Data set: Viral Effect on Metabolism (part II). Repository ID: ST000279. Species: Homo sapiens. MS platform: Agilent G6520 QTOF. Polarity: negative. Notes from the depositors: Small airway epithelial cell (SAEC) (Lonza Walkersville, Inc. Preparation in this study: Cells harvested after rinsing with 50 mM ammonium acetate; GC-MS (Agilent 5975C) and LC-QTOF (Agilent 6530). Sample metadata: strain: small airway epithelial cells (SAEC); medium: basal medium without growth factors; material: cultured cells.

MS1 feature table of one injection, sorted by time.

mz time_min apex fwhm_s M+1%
330.980 11.46 1.5e3 50 -
326.909 11.46 1.2e3 17 -
472.251 11.46 1.2e3 40 -
591.337 11.46 1.1e3 17 -
253.073 11.48 1.8e3 88 -
225.079 11.48 1.4e3 25 -
494.972 11.48 1.1e3 15 -
544.980 11.48 1.1e3 11 -
419.152 11.50 1.4e3 21 -
430.972 11.50 1.2e3 42 -
448.261 11.50 1.2e3 23 -
513.291 11.50 1.1e3 44 -
60.018 11.50 1.1e3 62 -
291.093 11.51 1.7e3 7 -
345.075 11.51 1.7e3 13 -
165.018 11.51 1.2e3 25 -
337.230 11.51 1.2e3 7 -
473.278 11.51 1.1e3 7 -
343.131 11.51 1.0e3 18 -
412.992 11.53 1.8e3 56 -
276.942 11.53 1.4e3 85 -
192.066 11.53 1.4e3 9 -
349.035 11.53 1.1e3 9 -
349.092 11.55 1.6e3 18 -
472.255 11.55 1.2e3 20 -
599.378 11.55 1.2e3 40 -
274.055 11.56 1.7e3 17 -
319.089 11.56 1.4e3 20 -
368.916 11.58 1.7e3 49 -
192.070 11.58 1.4e3 11 -
475.301 11.58 1.1e3 13 -
360.987 11.60 1.6e3 42 -
461.288 11.60 1.5e3 36 -
373.000 11.61 2.1e3 35 -
511.320 11.61 1.7e3 16 -
373.048 11.61 1.6e3 7 -
389.028 11.61 1.1e3 16 -
354.858 11.61 1.0e3 28 -
307.028 11.63 1.9e3 31 -
177.984 11.63 1.5e3 77 -
269.041 11.63 1.0e3 27 -
449.284 11.65 1.2e3 21 -
345.079 11.66 1.6e3 11 -
273.036 11.66 1.3e3 8 -
494.963 11.66 1.1e3 30 -
174.058 11.68 1.8e3 63 -
394.976 11.68 1.1e3 28 -
310.877 11.70 3.3e3 81 -
320.996 11.70 1.3e3 70 -
418.252 11.70 1.1e3 29 -
302.946 11.71 2.0e3 74 -
220.067 11.71 1.2e3 14 -
431.040 11.71 1.1e3 11 -
249.035 11.73 3.4e3 42 -
274.052 11.73 2.0e3 5 -
261.125 11.73 1.3e3 54 -
597.405 11.73 1.2e3 33 -
201.061 11.75 1.5e3 29 -
384.950 11.75 1.3e3 25 -
296.943 11.75 1.2e3 29 -
326.900 11.75 1.2e3 8 -
267.035 11.76 1.4e3 42 -
255.020 11.76 1.1e3 12 -
278.926 11.78 1.5e3 5 -
205.052 11.80 1.8e3 14 -
426.963 11.80 1.4e3 25 -
435.280 11.80 1.3e3 32 -
258.922 11.80 1.1e3 29 -
176.929 11.80 1.1e3 105 -
371.185 11.80 1.1e3 18 -
286.915 11.81 2.4e3 28 -
253.074 11.81 1.7e3 22 -
337.233 11.81 1.3e3 21 -
283.067 11.81 1.1e3 23 -
263.007 11.83 1.9e3 16 -
211.065 11.83 1.3e3 45 -
463.283 11.83 1.1e3 11 -
243.075 11.85 2.9e3 48 -
245.057 11.85 1.2e3 9 -
163.051 11.85 1.0e3 15 -
158.997 11.85 1.0e3 15 -
280.982 11.86 2.1e3 84 -
514.295 11.86 1.4e3 18 -
326.903 11.86 1.3e3 31 -
472.249 11.86 1.3e3 9 -
394.970 11.86 1.1e3 16 -
516.287 11.86 1.0e3 48 -
471.266 11.86 1.0e3 40 -
196.987 11.88 1.3e3 39 -
302.886 11.88 1.3e3 16 -
357.019 11.90 1.4e3 16 -
309.100 11.90 1.4e3 11 -
349.040 11.90 1.3e3 9 -
366.844 11.90 1.3e3 45 -
325.013 11.90 1.1e3 5 -
344.961 11.91 3.1e3 18 -
165.019 11.91 1.1e3 6 -
384.888 11.91 1.0e3 29 -
432.819 11.93 1.3e3 8 -
529.283 11.93 1.2e3 54 -
178.984 11.93 1.1e3 10 -
505.269 11.93 1.0e3 14 -
511.323 11.95 2.1e3 33 -
238.902 11.95 1.4e3 53 -
180.952 11.96 2.0e3 144 -
209.069 11.96 1.7e3 48 -
254.880 11.96 1.2e3 7 -
360.930 11.98 2.2e3 38 -
365.237 11.98 1.3e3 6 -
517.286 11.98 1.3e3 10 -
279.040 11.98 1.3e3 51 -
275.051 11.98 1.1e3 57 -
408.283 11.98 1.0e3 8 -
220.942 12.00 2.6e3 69 -
323.199 12.00 1.0e3 35 -
232.918 12.01 1.3e3 18 -
376.960 12.01 1.2e3 33 -
448.266 12.01 1.1e3 17 -
286.915 12.03 2.1e3 27 -
366.841 12.03 1.5e3 38 -
382.818 12.03 1.1e3 29 -
494.298 12.05 1.4e3 100 -
336.965 12.05 1.1e3 50 -
360.844 12.05 1.1e3 35 -
416.837 12.05 1.1e3 12 -
302.889 12.06 1.5e3 40 -
400.925 12.06 1.1e3 14 -
318.918 12.08 1.8e3 51 -
201.028 12.10 2.4e3 13 -
235.181 12.10 1.8e3 164 -
294.896 12.10 1.5e3 13 -
337.232 12.10 1.5e3 36 -
165.023 12.10 1.3e3 12 -
476.321 12.10 1.1e3 14 -
325.020 12.11 1.1e3 5 -
391.246 12.11 1.1e3 40 -
278.983 12.11 1.1e3 17 -
516.293 12.11 1.0e3 8 -
537.338 12.13 1.0e3 10 -
291.096 12.15 1.4e3 9 -
312.914 12.15 1.1e3 12 -
253.075 12.16 1.8e3 20 -
196.987 12.16 1.3e3 32 -
328.987 12.16 1.3e3 13 -
230.915 12.16 1.2e3 24 -
214.939 12.18 3.2e3 66 -
94.981 12.18 2.9e3 100 -
305.037 12.18 1.5e3 8 -
205.056 12.18 1.4e3 9 -
143.020 12.18 1.2e3 16 -
245.047 12.20 2.9e3 14 -
326.901 12.20 1.0e3 9 -
181.001 12.21 2.7e3 23 -
274.053 12.21 2.1e3 80 -
605.997 12.21 1.1e3 127 -
376.902 12.21 1.0e3 29 -
238.992 12.23 1.1e3 30 -
463.283 12.25 1.4e3 8 -
191.067 12.25 1.2e3 13 -
430.973 12.25 1.0e3 16 -
210.914 12.26 1.9e3 52 -
276.857 12.26 1.2e3 12 -
230.912 12.28 1.6e3 25 -
502.255 12.28 1.0e3 23 -
463.290 12.30 1.5e3 28 -
192.069 12.30 1.4e3 75 -
529.284 12.30 1.3e3 17 -
365.243 12.30 1.1e3 11 -
254.957 12.31 2.3e3 26 -
515.289 12.31 1.7e3 10 -
174.954 12.31 1.3e3 20 -
399.145 12.31 1.0e3 16 -
382.815 12.31 1.0e3 7 -
230.986 12.33 2.2e3 103 -
165.037 12.33 2.0e3 11 -
270.927 12.33 1.8e3 8 -
211.067 12.33 1.2e3 21 -
253.071 12.35 1.7e3 25 -
271.083 12.35 1.7e3 101 -
435.285 12.35 1.7e3 52 -
225.081 12.35 1.2e3 70 -
345.088 12.35 1.2e3 15 -
145.058 12.35 1.0e3 6 -
292.911 12.35 1.0e3 17 -
194.942 12.36 2.4e3 40 -
192.903 12.36 1.2e3 54 -
302.942 12.36 1.1e3 21 -
391.243 12.36 1.1e3 8 -
537.340 12.36 1.1e3 16 -
236.916 12.38 1.4e3 53 -
476.330 12.38 1.4e3 11 -
490.286 12.38 1.2e3 26 -
262.074 12.38 1.2e3 87 -
151.028 12.38 1.2e3 22 -
380.973 12.38 1.0e3 18 -
503.275 12.40 1.6e3 88 -
114.980 12.40 1.3e3 71 -
394.968 12.40 1.1e3 22 -
463.281 12.41 1.6e3 12 -
261.057 12.41 1.5e3 51 -
